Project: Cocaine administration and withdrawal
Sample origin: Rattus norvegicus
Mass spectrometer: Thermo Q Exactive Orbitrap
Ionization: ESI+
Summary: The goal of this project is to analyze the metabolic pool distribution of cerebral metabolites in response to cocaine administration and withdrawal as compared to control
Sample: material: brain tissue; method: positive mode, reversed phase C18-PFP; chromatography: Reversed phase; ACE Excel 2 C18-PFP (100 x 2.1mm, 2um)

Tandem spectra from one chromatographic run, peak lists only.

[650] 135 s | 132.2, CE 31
++++ (over 60%): 86.1

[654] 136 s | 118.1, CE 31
++++ (over 60%): 72.1

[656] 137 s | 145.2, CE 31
++++ (over 60%): 85.1
+++ (25 to 60%): 127.1
++ (5 to 25%): 86.1
+ (up to 5%): 99.1	103.1	118.2

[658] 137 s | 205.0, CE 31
++++ (over 60%): 188.2

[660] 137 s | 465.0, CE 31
++++ (over 60%): 444.2
+++ (25 to 60%): 452.9
++ (5 to 25%): 189.1	409.4	438.4	446.3
+ (up to 5%): 161.2	286.2	395.3	400.5	447.3	457.0

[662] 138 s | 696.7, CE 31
++++ (over 60%): 545.0	631.0	687.6
+++ (25 to 60%): 602.6	639.8	640.6	674.6	678.7
++ (5 to 25%): 317.3	535.9	536.5	575.4	621.9	622.5

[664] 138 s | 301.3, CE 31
++++ (over 60%): 244.2
+++ (25 to 60%): 145.1	201.1
++ (5 to 25%): 101.2	146.2	159.2	160.1	202.2	203.2	220.2	229.3	230.2	242.2	245.2

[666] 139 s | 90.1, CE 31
++++ (over 60%): 72.1
+++ (25 to 60%): 62.1
++ (5 to 25%): 61.4	73.1
+ (up to 5%): 90.1

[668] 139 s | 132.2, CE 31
++++ (over 60%): 86.2

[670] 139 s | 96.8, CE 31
++++ (over 60%): 69.1
+++ (25 to 60%): 79.1
++ (5 to 25%): 55.2	65.1	67.2	70.0	97.0
+ (up to 5%): 81.2

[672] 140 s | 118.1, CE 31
++++ (over 60%): 72.1

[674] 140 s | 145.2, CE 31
++++ (over 60%): 85.1
+++ (25 to 60%): 127.1
++ (5 to 25%): 86.2
+ (up to 5%): 99.1	103.2
